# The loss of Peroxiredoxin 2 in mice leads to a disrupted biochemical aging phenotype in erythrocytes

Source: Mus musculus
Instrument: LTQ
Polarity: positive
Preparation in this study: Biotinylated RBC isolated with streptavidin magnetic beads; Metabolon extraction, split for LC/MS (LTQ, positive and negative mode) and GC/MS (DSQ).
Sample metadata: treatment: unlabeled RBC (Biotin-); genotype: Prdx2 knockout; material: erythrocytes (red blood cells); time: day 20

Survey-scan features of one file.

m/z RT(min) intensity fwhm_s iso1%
324.3 6.35 1.9e5 11 28
411.6 6.35 1.5e5 7 21
198.0 6.35 1.8e5 15 -
336.8 6.35 9.9e4 5 36
185.1 6.35 7.9e4 24 -
278.2 6.35 7.5e4 6 -
124.1 6.36 6.8e4 42 -
182.0 6.38 1.1e5 35 -
152.1 6.38 1.0e5 38 -
168.1 6.38 9.0e4 32 -
150.1 6.39 9.1e4 24 -
195.8 6.39 8.0e5 14 -
195.2 6.40 1.6e5 10 -
186.1 6.42 9.7e4 27 -
164.0 6.46 1.7e5 23 -
151.1 6.47 2.1e5 24 -
135.1 6.47 1.6e5 25 -
209.8 6.56 1.0e5 30 -
169.1 6.64 1.3e5 55 -
148.1 6.86 8.5e4 3 -
